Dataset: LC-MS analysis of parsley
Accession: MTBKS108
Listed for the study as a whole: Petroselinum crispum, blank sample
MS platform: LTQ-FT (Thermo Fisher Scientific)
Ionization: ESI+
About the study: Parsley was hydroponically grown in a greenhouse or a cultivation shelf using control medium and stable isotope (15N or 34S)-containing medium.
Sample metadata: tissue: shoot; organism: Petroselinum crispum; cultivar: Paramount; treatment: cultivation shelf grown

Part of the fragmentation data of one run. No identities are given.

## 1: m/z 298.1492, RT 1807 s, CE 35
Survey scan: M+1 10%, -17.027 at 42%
280.8596 | 100; 136.0955 | 19; 119.0003 | 18; 279.2608 | 7;
252.1923 | 4; 270.0748 | 3; 238.1910 | 3; 162.9175 | 3;
262.2325 | 3; 101.0072 | 3; 289.0282 | 2; 279.8672 | 2

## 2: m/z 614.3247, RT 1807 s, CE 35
596.2186 | 100; 560.8126 | 58; 576.3124 | 53; 452.3865 | 43;
588.2127 | 36; 469.9068 | 30; 496.2689 | 26; 569.8520 | 25;
495.6051 | 25; 484.8889 | 20; 451.4331 | 20; 455.9663 | 19;
571.7471 | 19; 334.0391 | 19

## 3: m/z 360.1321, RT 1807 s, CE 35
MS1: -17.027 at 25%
180.8252 | 100; 134.9261 | 11; 341.1295 | 9; 213.1948 | 8;
163.0388 | 6; 198.1140 | 5; 314.2577 | 5; 351.3819 | 4;
197.2190 | 3; 324.7452 | 3; 116.9886 | 3; 182.0126 | 2;
185.2066 | 2; 341.7685 | 2

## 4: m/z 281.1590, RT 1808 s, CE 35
263.0034 | 100; 135.9740 | 45; 235.0366 | 29; 264.0422 | 24;
109.0601 | 13; 118.9036 | 13; 239.2151 | 12; 253.1530 | 12;
175.0211 | 10; 221.0677 | 9; 182.0032 | 9; 265.9817 | 9;
145.0560 | 9; 162.9424 | 8

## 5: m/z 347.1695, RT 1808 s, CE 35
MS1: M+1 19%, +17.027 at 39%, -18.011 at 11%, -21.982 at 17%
185.0205 | 100; 139.0808 | 76; 167.1032 | 37; 329.2285 | 31;
157.0610 | 19; 311.1914 | 8; 337.9706 | 8; 125.0219 | 7;
149.0105 | 7; 328.1389 | 5; 121.1251 | 5; 287.3187 | 4;
315.1662 | 3; 216.0898 | 3

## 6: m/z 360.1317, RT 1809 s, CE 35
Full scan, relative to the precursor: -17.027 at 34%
180.9434 | 100; 135.0128 | 7; 213.0874 | 6; 163.0898 | 4;
351.0467 | 4; 198.1339 | 3; 197.1614 | 3; 117.0305 | 3;
324.3211 | 2

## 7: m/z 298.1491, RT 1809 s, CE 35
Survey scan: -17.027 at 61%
280.8888 | 100; 280.1620 | 44; 118.9410 | 23; 136.0432 | 21;
252.0444 | 8; 162.9710 | 7; 279.1974 | 7; 270.2004 | 5;
272.8835 | 4; 289.1838 | 3; 283.9484 | 2; 238.0696 | 2;
100.9515 | 2

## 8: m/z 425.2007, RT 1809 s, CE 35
407.2440 | 100; 263.1737 | 51; 406.3039 | 48; 379.2823 | 46;
378.1372 | 32; 278.1745 | 30; 416.3341 | 29; 262.0338 | 27;
245.0713 | 24; 363.0056 | 20; 179.0699 | 20; 274.2999 | 20;
402.8743 | 19; 321.0408 | 18

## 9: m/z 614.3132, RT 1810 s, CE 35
595.7222 | 100; 451.4899 | 56; 534.2212 | 50; 571.7656 | 49;
587.5362 | 42; 452.3529 | 40; 553.2953 | 39; 334.1841 | 32;
560.9091 | 27; 411.2819 | 27; 368.9457 | 22; 485.2391 | 21;
596.5665 | 20; 577.2947 | 18

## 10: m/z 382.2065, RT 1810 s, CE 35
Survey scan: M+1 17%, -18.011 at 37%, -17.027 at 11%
364.2904 | 100; 167.0856 | 59; 346.3376 | 35; 293.2036 | 34;
220.1765 | 26; 328.3945 | 26; 310.3514 | 25; 137.1129 | 24;
329.0749 | 23; 347.0470 | 19; 336.1219 | 15; 345.7186 | 15;
311.0461 | 11; 149.0969 | 10

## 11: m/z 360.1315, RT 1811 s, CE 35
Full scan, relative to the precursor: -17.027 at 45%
180.9187 | 100; 134.9113 | 10; 197.0865 | 6; 198.0826 | 6;
213.0799 | 5; 163.0066 | 5; 117.0533 | 4; 314.0460 | 3;
185.1816 | 3; 351.3631 | 3; 324.1968 | 3

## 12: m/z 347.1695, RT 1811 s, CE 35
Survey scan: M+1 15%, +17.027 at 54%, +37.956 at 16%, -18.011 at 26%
184.9747 | 100; 139.1237 | 63; 329.0953 | 60; 167.0520 | 41;
157.1042 | 26; 287.1190 | 10; 301.0926 | 10; 337.9791 | 8;
337.2651 | 8; 216.0477 | 7; 303.2227 | 5; 317.1505 | 5;
179.1748 | 4; 213.1310 | 4

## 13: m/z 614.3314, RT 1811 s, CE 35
576.6396 | 100; 587.3128 | 62; 595.7717 | 51; 495.9152 | 39;
484.3660 | 36; 539.5298 | 34; 596.4537 | 31; 378.0874 | 29;
570.2207 | 28; 429.8410 | 26; 451.8541 | 24; 333.2189 | 23;
407.0656 | 23; 431.7384 | 22

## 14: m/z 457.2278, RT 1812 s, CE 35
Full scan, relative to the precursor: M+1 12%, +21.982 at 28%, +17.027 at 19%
439.2013 | 100; 438.4216 | 28; 324.9897 | 25; 440.2158 | 15;
289.0520 | 14; 162.9558 | 12; 421.1561 | 11; 319.2080 | 9;
413.2735 | 8; 294.9882 | 8; 229.2033 | 6; 336.1025 | 4;
370.1496 | 3; 287.2742 | 3

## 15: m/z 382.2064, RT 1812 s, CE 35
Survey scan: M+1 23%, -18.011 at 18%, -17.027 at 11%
364.3701 | 100; 167.0230 | 91; 293.1558 | 77; 220.0570 | 41;
346.3218 | 38; 328.1692 | 33; 137.0733 | 22; 335.2910 | 21;
338.1959 | 19; 148.8521 | 15; 329.0826 | 13; 343.3826 | 13;
373.2722 | 13; 250.0182 | 12

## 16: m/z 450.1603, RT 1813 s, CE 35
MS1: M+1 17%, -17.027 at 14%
320.8695 | 100; 338.8271 | 48; 288.0586 | 43; 270.0728 | 37;
356.1081 | 35; 162.9325 | 19; 432.1756 | 17; 431.1250 | 13;
405.1930 | 13; 144.9322 | 11; 320.2524 | 11; 149.1285 | 7;
317.0598 | 5; 273.1892 | 5

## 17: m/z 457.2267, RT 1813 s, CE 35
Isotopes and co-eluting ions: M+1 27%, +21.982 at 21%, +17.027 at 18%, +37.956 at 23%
439.2239 | 100; 324.9713 | 17; 289.1486 | 12; 440.2743 | 7;
162.9889 | 5; 421.3580 | 5; 336.2314 | 5; 229.2317 | 4;
413.2754 | 4; 145.1076 | 2

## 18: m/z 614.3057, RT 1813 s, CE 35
576.5543 | 100; 596.5289 | 33; 481.4952 | 28; 595.5244 | 25;
606.2131 | 24; 298.6799 | 22; 485.1675 | 20; 553.0071 | 20;
406.2349 | 19; 570.5712 | 18; 467.2726 | 16; 578.4930 | 15;
482.5294 | 15; 451.9507 | 15

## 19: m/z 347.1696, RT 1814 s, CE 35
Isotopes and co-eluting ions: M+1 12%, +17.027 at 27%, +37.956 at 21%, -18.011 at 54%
185.0344 | 100; 329.1851 | 66; 139.0941 | 51; 167.0235 | 20;
287.1033 | 12; 303.1933 | 11; 337.7959 | 10; 311.0928 | 9;
301.0912 | 8; 157.1456 | 8; 316.6887 | 7; 319.1879 | 6;
183.1237 | 4; 179.1332 | 3

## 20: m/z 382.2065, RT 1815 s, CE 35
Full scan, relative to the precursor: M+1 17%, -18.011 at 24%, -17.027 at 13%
166.9895 | 100; 364.3702 | 79; 292.8923 | 67; 220.0815 | 44;
137.0594 | 33; 346.2595 | 29; 373.0883 | 20; 310.2906 | 15;
336.3584 | 15; 363.3390 | 14; 149.0077 | 14; 365.0528 | 14;
249.9454 | 13; 328.8467 | 12

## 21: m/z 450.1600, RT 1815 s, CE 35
320.8005 | 100; 356.1326 | 44; 338.7919 | 43; 162.8882 | 22;
288.1733 | 20; 270.1521 | 17; 432.2082 | 8; 319.3288 | 8;
144.9692 | 6; 302.8158 | 6; 287.2915 | 5; 273.7867 | 5;
235.1149 | 5; 431.2393 | 5

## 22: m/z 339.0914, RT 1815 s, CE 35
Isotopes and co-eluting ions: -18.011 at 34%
321.1804 | 100; 303.2010 | 7; 330.0401 | 4; 293.0461 | 3;
163.0710 | 3; 322.3648 | 3; 294.2966 | 3; 159.0858 | 3;
292.0146 | 2; 297.9880 | 2; 205.0934 | 2; 297.1082 | 2

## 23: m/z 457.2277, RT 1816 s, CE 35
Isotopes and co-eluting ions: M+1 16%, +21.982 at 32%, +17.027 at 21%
439.2253 | 100; 325.0852 | 16; 421.2536 | 12; 162.9011 | 8;
440.1779 | 8; 288.9638 | 7; 294.8793 | 5; 448.1470 | 4;
413.2713 | 4; 367.2190 | 3; 393.0550 | 3; 360.3533 | 3;
394.0787 | 2; 213.1617 | 2

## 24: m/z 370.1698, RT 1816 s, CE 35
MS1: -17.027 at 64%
353.0134 | 100; 335.0764 | 85; 352.2561 | 47; 298.9818 | 38;
189.0666 | 34; 317.1689 | 24; 334.3428 | 24; 207.1036 | 18;
351.2533 | 17; 190.0859 | 10; 361.0922 | 10; 203.0822 | 9;
208.1349 | 7; 327.1219 | 6

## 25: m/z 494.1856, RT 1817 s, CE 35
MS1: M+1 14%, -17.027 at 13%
321.0017 | 100; 339.0887 | 61; 162.9409 | 28; 300.9586 | 27;
363.2194 | 27; 320.1882 | 20; 205.0269 | 20; 265.1898 | 16;
247.1130 | 15; 144.8975 | 14; 476.3412 | 11; 356.1827 | 11;
302.9587 | 10; 306.0159 | 10

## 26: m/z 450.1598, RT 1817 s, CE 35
320.7956 | 100; 338.8849 | 52; 356.1999 | 39; 162.9499 | 19;
288.0452 | 13; 270.1347 | 9; 145.0061 | 9; 432.2945 | 7;
303.0096 | 7; 287.2657 | 5; 431.3880 | 4; 405.1718 | 4;
273.8697 | 3; 159.0974 | 3

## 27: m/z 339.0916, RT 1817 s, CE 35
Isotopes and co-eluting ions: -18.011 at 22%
321.3279 | 100; 320.7202 | 57; 303.3781 | 8; 293.1291 | 6;
279.0614 | 6; 292.2645 | 6; 163.0237 | 6; 294.9905 | 5;
322.3452 | 4; 330.1411 | 4; 283.0577 | 4; 318.9772 | 3;
285.0123 | 3; 177.0419 | 3

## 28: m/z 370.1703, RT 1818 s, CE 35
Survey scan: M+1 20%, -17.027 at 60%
352.9833 | 100; 335.1587 | 87; 352.2162 | 40; 299.0033 | 34;
316.9516 | 23; 351.1617 | 20; 189.1566 | 19; 207.0412 | 17;
280.9033 | 9; 190.0686 | 8; 172.9991 | 7; 327.0694 | 7;
203.0742 | 6; 324.3493 | 6

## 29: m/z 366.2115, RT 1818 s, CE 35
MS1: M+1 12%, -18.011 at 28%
204.1012 | 100; 158.0709 | 12; 348.2952 | 3

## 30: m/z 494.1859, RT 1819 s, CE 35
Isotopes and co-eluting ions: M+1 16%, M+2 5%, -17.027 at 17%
321.0812 | 100; 339.0247 | 89; 320.3924 | 41; 300.8787 | 40;
162.9445 | 26; 265.1738 | 21; 338.3315 | 21; 205.0164 | 18;
363.2704 | 17; 186.9990 | 16; 279.0110 | 15; 476.3564 | 13;
317.8979 | 13; 246.9817 | 12

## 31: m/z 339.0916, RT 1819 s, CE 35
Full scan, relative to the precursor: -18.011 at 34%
321.0561 | 100; 302.9849 | 10; 163.0066 | 7; 293.1731 | 6;
330.1885 | 4; 205.1041 | 3; 248.8739 | 3; 176.9814 | 2;
285.1520 | 2; 283.2012 | 2

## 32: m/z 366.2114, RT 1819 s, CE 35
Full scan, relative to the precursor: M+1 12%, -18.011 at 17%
204.1206 | 100; 158.1855 | 12; 348.2749 | 3

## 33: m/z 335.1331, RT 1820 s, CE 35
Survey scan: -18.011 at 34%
317.1677 | 100; 173.0274 | 41; 155.0163 | 21; 299.0583 | 20;
289.0609 | 13; 136.9790 | 12; 127.0145 | 10; 191.0909 | 10;
232.9326 | 7; 318.2500 | 5; 281.0431 | 5; 214.0446 | 5;
307.2675 | 4; 271.2244 | 4

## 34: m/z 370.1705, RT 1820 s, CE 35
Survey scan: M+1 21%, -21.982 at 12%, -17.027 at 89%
335.0112 | 100; 352.9961 | 88; 352.3092 | 47; 299.1570 | 32;
334.3722 | 23; 189.0490 | 20; 317.1007 | 18; 351.3434 | 16;
281.0309 | 11; 207.1642 | 10; 190.1379 | 7; 333.3970 | 6;
316.0568 | 5; 202.9400 | 5

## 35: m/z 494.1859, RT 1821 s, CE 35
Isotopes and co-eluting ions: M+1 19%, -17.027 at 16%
320.8177 | 100; 338.8596 | 67; 300.8547 | 26; 162.9261 | 22;
247.0579 | 16; 204.9756 | 15; 265.0511 | 13; 476.4944 | 13;
302.9412 | 9; 186.9925 | 9; 228.9615 | 8; 144.9879 | 8;
363.2263 | 7; 279.0887 | 6

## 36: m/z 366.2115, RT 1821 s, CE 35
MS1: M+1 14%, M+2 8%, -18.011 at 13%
204.1279 | 100; 158.1510 | 12; 348.2328 | 3

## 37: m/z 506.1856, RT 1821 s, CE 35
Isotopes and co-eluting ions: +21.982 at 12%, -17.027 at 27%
165.0578 | 100; 147.0364 | 69; 326.8132 | 51; 488.3234 | 46;
326.2121 | 42; 325.0611 | 38; 309.2911 | 24; 311.1471 | 23;
231.0987 | 21; 378.3424 | 17; 438.2220 | 16; 344.0438 | 16;
359.2130 | 13; 487.4144 | 12

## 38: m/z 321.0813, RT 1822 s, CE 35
303.1923 | 100; 163.0340 | 29; 144.8976 | 26; 274.9913 | 15;
285.0365 | 11; 292.7972 | 11; 231.0945 | 7; 216.8803 | 6;
219.2131 | 6; 127.0516 | 6; 159.0196 | 4; 205.1632 | 4;
186.8318 | 4; 236.1568 | 3

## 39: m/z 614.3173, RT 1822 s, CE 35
560.4856 | 100; 596.4050 | 49; 452.3353 | 29; 595.3463 | 28;
405.9956 | 26; 451.3419 | 26; 576.2154 | 24; 484.5309 | 24;
561.1061 | 22; 408.3282 | 22; 512.9871 | 16; 485.4787 | 15;
378.1255 | 15; 341.3071 | 15

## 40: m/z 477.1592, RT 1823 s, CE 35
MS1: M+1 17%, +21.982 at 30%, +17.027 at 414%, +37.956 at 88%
459.0700 | 100; 297.1159 | 17; 315.1654 | 17; 308.1260 | 16;
469.0869 | 14; 441.1048 | 13; 423.3608 | 11; 301.2401 | 10;
357.3507 | 10; 347.1235 | 9; 397.0390 | 9; 314.3025 | 9;
355.8731 | 8; 359.1731 | 8

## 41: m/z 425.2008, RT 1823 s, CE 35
407.3437 | 100; 406.4891 | 56; 416.3650 | 40; 379.2836 | 34;
381.1717 | 33; 245.0308 | 29; 291.1559 | 28; 378.3745 | 22;
275.0916 | 19; 383.3052 | 19; 321.1507 | 18; 263.2167 | 18;
380.2627 | 16; 305.1674 | 15

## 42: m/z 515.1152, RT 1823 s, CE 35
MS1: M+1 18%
339.1666 | 100; 497.3328 | 4; 428.8879 | 4; 493.1612 | 3;
176.8617 | 3; 267.1201 | 3; 266.2113 | 2; 352.0903 | 2

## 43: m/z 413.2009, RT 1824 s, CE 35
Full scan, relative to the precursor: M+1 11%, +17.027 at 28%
395.2534 | 100; 280.8127 | 30; 367.1441 | 23; 394.1065 | 19;
251.1582 | 12; 377.3608 | 12; 250.1769 | 8; 356.2055 | 7;
396.4180 | 7; 259.1909 | 6; 383.3863 | 6; 403.4755 | 5;
398.7211 | 5; 360.0645 | 5

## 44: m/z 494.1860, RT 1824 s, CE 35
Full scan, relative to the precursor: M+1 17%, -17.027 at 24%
321.0078 | 100; 338.8848 | 82; 322.0432 | 47; 300.8610 | 37;
339.8924 | 34; 320.3695 | 32; 363.1438 | 29; 162.8554 | 22;
264.9781 | 21; 477.0403 | 16; 301.9458 | 16; 204.9225 | 15;
247.0830 | 15; 266.1219 | 14

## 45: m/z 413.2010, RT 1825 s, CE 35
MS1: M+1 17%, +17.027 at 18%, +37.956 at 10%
395.3487 | 100; 280.8449 | 87; 404.0959 | 40; 367.1729 | 25;
251.1562 | 25; 250.2856 | 21; 215.1631 | 15; 405.3366 | 15;
301.3604 | 14; 295.3678 | 13; 291.1113 | 12; 376.9073 | 11;
328.7241 | 10; 293.2716 | 10

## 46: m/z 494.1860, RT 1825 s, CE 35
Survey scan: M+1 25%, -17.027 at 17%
320.8817 | 100; 338.9540 | 69; 322.0112 | 50; 339.9592 | 31;
363.1426 | 30; 300.7903 | 25; 162.9885 | 20; 204.9693 | 15;
301.9267 | 13; 338.3183 | 13; 187.1045 | 12; 248.1015 | 11;
477.4641 | 11; 265.0583 | 11

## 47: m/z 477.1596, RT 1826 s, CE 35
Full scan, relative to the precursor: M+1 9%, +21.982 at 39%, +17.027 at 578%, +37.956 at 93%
459.2188 | 100; 458.4383 | 91; 308.1025 | 47; 329.2038 | 40;
309.2724 | 38; 315.0756 | 36; 301.2594 | 30; 433.2850 | 27;
405.8674 | 24; 279.9843 | 23; 343.3609 | 22; 388.9955 | 22;
423.1857 | 22; 432.6751 | 21

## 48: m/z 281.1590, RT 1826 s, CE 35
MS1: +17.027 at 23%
263.1226 | 100; 235.0561 | 41; 245.1731 | 26; 109.0624 | 16;
240.0421 | 16; 190.9583 | 12; 271.8575 | 12; 264.0733 | 10;
209.0458 | 10; 253.0824 | 10; 218.0363 | 9; 225.1403 | 8;
119.0957 | 8; 265.0630 | 8

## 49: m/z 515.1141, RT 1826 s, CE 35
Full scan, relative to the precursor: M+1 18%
339.1053 | 100; 429.0405 | 4; 267.1285 | 4; 353.3445 | 4;
497.4767 | 3; 496.4366 | 3; 352.3044 | 3; 248.1078 | 3;
392.9823 | 3; 266.0960 | 2; 383.4698 | 2; 249.2675 | 2

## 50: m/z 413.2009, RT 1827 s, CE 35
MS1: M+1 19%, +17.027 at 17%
395.3184 | 100; 280.9634 | 97; 404.1823 | 67; 251.0902 | 49;
394.3668 | 39; 280.2207 | 29; 399.9205 | 26; 389.3990 | 23;
301.0500 | 19; 377.3556 | 19; 376.0800 | 19; 295.1381 | 17;
250.0045 | 13; 309.2454 | 12

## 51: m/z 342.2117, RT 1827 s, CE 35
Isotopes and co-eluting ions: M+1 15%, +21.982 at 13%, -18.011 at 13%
135.0576 | 100; 324.2267 | 14; 324.9512 | 5; 116.9874 | 4;
333.1582 | 3; 323.2307 | 3

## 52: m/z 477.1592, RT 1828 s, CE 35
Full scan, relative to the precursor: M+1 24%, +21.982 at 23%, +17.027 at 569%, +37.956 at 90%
459.2919 | 100; 309.1399 | 53; 308.2709 | 52; 458.2459 | 47;
440.0275 | 36; 315.0786 | 29; 411.0602 | 21; 345.2136 | 20;
415.0837 | 20; 402.2247 | 19; 314.1686 | 17; 338.1454 | 16;
356.1254 | 15; 433.2185 | 15

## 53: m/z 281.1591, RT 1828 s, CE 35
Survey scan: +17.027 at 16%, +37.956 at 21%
262.9887 | 100; 235.1510 | 36; 264.2468 | 31; 253.1311 | 26;
265.2429 | 23; 272.2124 | 19; 239.1953 | 14; 108.9816 | 13;
206.9584 | 12; 151.0240 | 12; 162.1132 | 12; 245.1042 | 12;
118.8847 | 11; 175.0522 | 10

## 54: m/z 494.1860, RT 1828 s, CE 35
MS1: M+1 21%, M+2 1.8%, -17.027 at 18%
320.7732 | 100; 339.0247 | 66; 363.2135 | 64; 321.9631 | 57;
300.9346 | 37; 339.9779 | 33; 162.8739 | 28; 338.4153 | 20;
477.3369 | 17; 301.8890 | 14; 247.1681 | 13; 205.0244 | 13;
186.8838 | 13; 278.9954 | 11

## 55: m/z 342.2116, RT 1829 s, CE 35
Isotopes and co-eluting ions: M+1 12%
134.9906 | 100; 324.8952 | 4; 117.0492 | 2

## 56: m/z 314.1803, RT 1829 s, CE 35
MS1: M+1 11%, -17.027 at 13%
135.0003 | 100; 305.3159 | 3

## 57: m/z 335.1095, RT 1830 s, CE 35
317.0517 | 100; 173.0129 | 31; 299.0778 | 18; 289.1816 | 13;
326.3484 | 12; 271.2106 | 11; 315.2772 | 10; 245.2829 | 7;
318.1164 | 7; 127.1449 | 6; 232.9807 | 6; 214.0618 | 5;
247.0826 | 4; 191.0133 | 4

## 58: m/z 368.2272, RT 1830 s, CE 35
205.1632 | 100; 204.1472 | 81; 332.8101 | 48; 350.9362 | 39;
350.2267 | 31; 153.0302 | 27; 206.0800 | 20; 135.0184 | 17;
315.0549 | 15; 252.1952 | 13; 349.1985 | 11; 159.1997 | 10;
297.0784 | 10; 314.2095 | 9

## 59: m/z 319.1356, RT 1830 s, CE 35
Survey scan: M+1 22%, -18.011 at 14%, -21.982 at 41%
301.1223 | 100; 157.0907 | 67; 299.1251 | 5; 185.1645 | 3;
273.1667 | 2; 266.1527 | 2; 290.9877 | 2; 310.0134 | 2

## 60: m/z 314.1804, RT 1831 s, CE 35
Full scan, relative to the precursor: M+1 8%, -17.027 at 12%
134.9529 | 100

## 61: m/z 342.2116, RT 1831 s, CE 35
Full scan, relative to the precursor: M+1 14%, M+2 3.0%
135.0520 | 100; 324.9883 | 3; 324.2407 | 2; 296.7299 | 2

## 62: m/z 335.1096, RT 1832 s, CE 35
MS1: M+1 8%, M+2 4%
317.1280 | 100; 299.0408 | 17; 173.1750 | 17; 289.0746 | 12;
275.1252 | 12; 233.1088 | 7; 257.0558 | 6; 315.0117 | 5;
126.8677 | 4; 314.2217 | 4; 325.9045 | 4; 137.0465 | 4;
307.0274 | 4; 271.1668 | 4

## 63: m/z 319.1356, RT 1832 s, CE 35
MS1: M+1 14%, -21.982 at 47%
157.0907 | 100; 301.1190 | 86; 184.9830 | 8; 289.0413 | 3;
199.1088 | 3; 228.9580 | 3; 251.9707 | 2; 273.0864 | 2;
298.9497 | 2; 282.9235 | 2; 266.0678 | 2; 206.2122 | 2;
275.1450 | 2

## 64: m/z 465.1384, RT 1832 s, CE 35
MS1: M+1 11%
447.2093 | 100; 419.2158 | 71; 303.1831 | 57; 446.2297 | 41;
285.1864 | 38; 333.1153 | 25; 302.2783 | 23; 317.2300 | 22;
289.1234 | 20; 335.1538 | 19; 429.2974 | 17; 275.1563 | 13;
452.9854 | 12; 327.0793 | 11

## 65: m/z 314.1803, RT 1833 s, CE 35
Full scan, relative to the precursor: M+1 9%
134.9774 | 100

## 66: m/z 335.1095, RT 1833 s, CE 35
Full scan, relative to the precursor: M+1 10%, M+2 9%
317.1969 | 100; 173.0154 | 15; 299.1688 | 15; 289.1633 | 9;
326.1659 | 7; 307.2025 | 6; 245.2916 | 6; 272.1417 | 5;
127.0250 | 5; 232.9970 | 5; 316.0164 | 5; 155.1195 | 5;
271.0861 | 4; 215.0542 | 4

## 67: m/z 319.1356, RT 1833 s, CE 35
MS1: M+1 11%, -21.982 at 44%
157.0982 | 100; 301.1365 | 53; 185.0268 | 6; 273.0798 | 2;
291.1829 | 2; 289.1995 | 2; 230.1121 | 2

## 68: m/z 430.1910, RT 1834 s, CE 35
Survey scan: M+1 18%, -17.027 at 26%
338.9773 | 100; 321.0207 | 59; 320.3172 | 20; 162.9641 | 10;
412.8646 | 7; 338.2174 | 6; 412.1980 | 5; 236.9933 | 5;
302.9232 | 4; 144.9564 | 3; 356.2385 | 2

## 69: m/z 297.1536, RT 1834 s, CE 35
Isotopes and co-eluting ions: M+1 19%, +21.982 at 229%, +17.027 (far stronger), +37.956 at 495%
279.0562 | 100; 265.0240 | 36; 253.0848 | 22; 250.8010 | 21;
237.1954 | 18; 274.0255 | 17; 227.0030 | 15; 279.8746 | 12;
267.3124 | 11; 135.0381 | 9; 288.6939 | 8; 209.2183 | 8;
255.8221 | 8; 244.2941 | 7

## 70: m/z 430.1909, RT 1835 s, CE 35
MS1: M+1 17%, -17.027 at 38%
339.0241 | 100; 320.8883 | 79; 338.3732 | 24; 162.8775 | 12;
320.2863 | 12; 412.9305 | 8; 412.2733 | 6; 303.0787 | 5;
144.9932 | 4; 236.9221 | 4; 394.7426 | 4; 411.2457 | 3;
356.0505 | 3

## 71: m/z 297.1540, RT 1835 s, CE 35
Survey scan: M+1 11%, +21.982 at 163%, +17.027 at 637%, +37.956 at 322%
279.0981 | 100; 265.1385 | 31; 135.0759 | 17; 237.1003 | 16;
282.1951 | 15; 258.1834 | 11; 239.1499 | 11; 207.2250 | 9;
269.2112 | 8; 291.2213 | 7; 255.1704 | 7; 270.3310 | 7;
251.1786 | 7; 145.0015 | 6

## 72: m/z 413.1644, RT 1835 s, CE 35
395.2353 | 100; 280.7887 | 82; 394.2930 | 61; 403.9524 | 55;
321.1602 | 30; 233.0350 | 23; 338.9307 | 23; 395.8468 | 19;
302.2271 | 17; 269.3173 | 14; 299.2893 | 14; 390.4200 | 13;
404.9028 | 12; 384.9705 | 11

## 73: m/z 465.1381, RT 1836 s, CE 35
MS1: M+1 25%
303.2338 | 100; 447.2000 | 49; 317.2346 | 47; 446.2609 | 35;
285.1869 | 34; 335.3256 | 34; 419.1036 | 32; 299.2198 | 32;
289.1345 | 17; 444.6621 | 12; 336.3057 | 10; 152.9808 | 9;
456.3687 | 9; 373.0783 | 9

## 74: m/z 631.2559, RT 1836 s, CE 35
613.3284 | 100; 593.2684 | 91; 454.9268 | 69; 611.9562 | 44;
553.3524 | 34; 567.4216 | 30; 468.2255 | 29; 498.1705 | 25;
469.2758 | 25; 337.0902 | 25; 502.0695 | 22; 427.2886 | 21;
612.6472 | 20; 359.1625 | 20

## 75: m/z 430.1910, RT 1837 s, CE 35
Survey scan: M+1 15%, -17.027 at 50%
338.8326 | 100; 320.9592 | 62; 412.7139 | 9; 320.0861 | 8;
162.8395 | 8; 303.0558 | 4; 236.9836 | 4; 144.9747 | 3;
337.3754 | 2

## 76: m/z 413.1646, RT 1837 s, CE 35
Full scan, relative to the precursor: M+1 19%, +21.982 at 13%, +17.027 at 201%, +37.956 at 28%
280.8635 | 100; 395.2019 | 79; 367.1284 | 34; 404.3503 | 33;
394.3119 | 24; 400.9173 | 22; 251.1227 | 18; 278.1143 | 18;
321.1017 | 17; 385.2893 | 16; 367.7540 | 15; 356.3285 | 14;
233.2137 | 14; 377.2906 | 13

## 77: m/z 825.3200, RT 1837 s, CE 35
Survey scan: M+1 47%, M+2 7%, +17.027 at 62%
790.0396 | 100; 692.4581 | 10; 693.9400 | 9; 744.4861 | 8;
721.6926 | 7; 718.9926 | 7; 392.8359 | 6; 378.3503 | 5;
317.1808 | 5; 610.4796 | 5; 791.0223 | 4; 561.6840 | 4;
765.4436 | 4; 806.2277 | 4

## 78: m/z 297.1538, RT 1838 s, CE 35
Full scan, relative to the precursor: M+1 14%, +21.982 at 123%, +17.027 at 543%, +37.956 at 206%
279.2887 | 100; 288.2039 | 48; 255.1918 | 40; 265.1706 | 31;
237.2766 | 29; 135.0627 | 24; 269.0508 | 20; 280.3439 | 20;
282.1884 | 19; 253.1113 | 18; 261.0759 | 18; 175.0574 | 12;
233.1668 | 11; 281.2979 | 10

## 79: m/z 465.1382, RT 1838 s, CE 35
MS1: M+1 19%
303.0587 | 100; 447.1920 | 44; 317.2039 | 41; 285.1134 | 36;
335.1027 | 29; 446.1947 | 23; 299.1190 | 16; 419.0732 | 14;
318.1876 | 13; 153.0183 | 13; 389.2402 | 12; 308.2545 | 11;
376.2581 | 10; 259.1036 | 10

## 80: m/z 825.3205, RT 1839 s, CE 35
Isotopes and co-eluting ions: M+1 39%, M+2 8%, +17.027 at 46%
789.7322 | 100; 692.3392 | 32; 792.9835 | 22; 807.1805 | 18;
696.4426 | 17; 561.5021 | 14; 724.1571 | 13; 560.4440 | 9;
393.4746 | 9; 508.3659 | 8; 702.8273 | 7; 477.2999 | 7;
771.5532 | 5; 345.4269 | 4

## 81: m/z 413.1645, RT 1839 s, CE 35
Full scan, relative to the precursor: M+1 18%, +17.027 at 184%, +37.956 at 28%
280.8645 | 100; 395.0883 | 77; 394.2104 | 54; 320.7643 | 34;
338.9411 | 27; 280.2382 | 21; 367.1383 | 20; 403.9220 | 18;
368.3034 | 16; 325.0788 | 12; 295.1929 | 11; 363.9785 | 11;
366.3888 | 10; 396.2823 | 9

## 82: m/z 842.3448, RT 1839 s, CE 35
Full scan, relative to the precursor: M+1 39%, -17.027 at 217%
577.0967 | 100; 709.5223 | 71; 751.3624 | 61; 825.3403 | 54;
710.5496 | 42; 528.1228 | 37; 787.2820 | 37; 532.1647 | 36;
737.4320 | 27; 780.2114 | 26; 526.1887 | 21; 409.8299 | 17;
676.0086 | 16; 734.3541 | 15

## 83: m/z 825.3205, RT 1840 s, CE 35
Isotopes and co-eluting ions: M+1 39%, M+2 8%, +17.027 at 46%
670.2068 | 100; 562.2146 | 73; 654.1379 | 47; 808.2253 | 40;
694.1691 | 39; 792.0886 | 36; 479.3745 | 32; 640.3323 | 26;
378.4264 | 19; 790.9426 | 18; 693.5529 | 17; 782.2901 | 16;
530.3392 | 15; 350.2145 | 13

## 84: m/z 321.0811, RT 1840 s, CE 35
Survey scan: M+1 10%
303.0535 | 100; 163.0091 | 43; 144.9273 | 27; 219.0084 | 21;
177.0576 | 19; 284.8526 | 16; 275.0396 | 15; 127.0285 | 11;
156.9974 | 8; 158.0860 | 8; 231.1392 | 7; 159.0073 | 6;
293.0634 | 5; 311.8860 | 5

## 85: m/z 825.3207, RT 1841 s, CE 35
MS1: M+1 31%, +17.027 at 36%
693.4855 | 100; 692.5729 | 61; 560.6307 | 47; 602.5826 | 46;
764.9657 | 43; 596.3898 | 34; 489.1592 | 29; 459.3413 | 26;
649.4271 | 26; 394.3713 | 21; 734.4229 | 20; 413.2973 | 20;
737.5002 | 18; 336.0623 | 18

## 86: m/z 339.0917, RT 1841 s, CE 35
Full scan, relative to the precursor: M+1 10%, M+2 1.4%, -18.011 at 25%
320.9145 | 100; 162.9318 | 25; 303.0089 | 12; 144.9913 | 9;
319.9350 | 8; 158.9522 | 8; 177.0519 | 4; 127.0324 | 3;
285.1370 | 2

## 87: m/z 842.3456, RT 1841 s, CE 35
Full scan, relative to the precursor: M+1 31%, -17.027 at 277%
710.4412 | 100; 577.4269 | 94; 824.5815 | 74; 695.3521 | 52;
767.6596 | 50; 709.3885 | 39; 806.8185 | 33; 551.5328 | 23;
751.4538 | 21; 713.6462 | 21; 822.9960 | 20; 638.4811 | 19;
692.3301 | 16; 655.1951 | 16

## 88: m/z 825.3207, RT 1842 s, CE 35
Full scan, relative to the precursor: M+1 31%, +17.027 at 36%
807.6865 | 100; 693.0035 | 99; 557.5554 | 53; 808.6723 | 44;
768.1966 | 43; 257.2020 | 42; 693.7109 | 41; 582.2996 | 41;
561.6905 | 37; 602.4862 | 32; 562.7009 | 32; 670.5306 | 29;
524.5856 | 29; 388.4400 | 28

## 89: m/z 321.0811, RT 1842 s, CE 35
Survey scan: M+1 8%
303.0336 | 100; 162.9243 | 34; 144.9162 | 24; 219.0137 | 24;
177.0735 | 22; 158.0653 | 19; 284.9242 | 17; 126.9579 | 15;
157.0107 | 13; 311.9667 | 8; 243.1092 | 7; 274.9467 | 7;
159.0049 | 6; 231.2360 | 5

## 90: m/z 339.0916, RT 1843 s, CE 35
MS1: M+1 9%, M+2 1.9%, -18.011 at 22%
320.8553 | 100; 162.8759 | 17; 158.9949 | 7; 303.1904 | 6;
144.9705 | 6; 176.9355 | 4; 284.9281 | 3

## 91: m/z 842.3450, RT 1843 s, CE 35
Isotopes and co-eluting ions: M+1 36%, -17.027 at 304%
809.3747 | 100; 789.1722 | 77; 666.2039 | 47; 708.9968 | 42;
787.3495 | 38; 767.5950 | 30; 577.4663 | 30; 523.7334 | 28;
646.5368 | 25; 591.3406 | 23; 710.2692 | 22; 310.3634 | 18;
798.2526 | 16; 572.3035 | 13
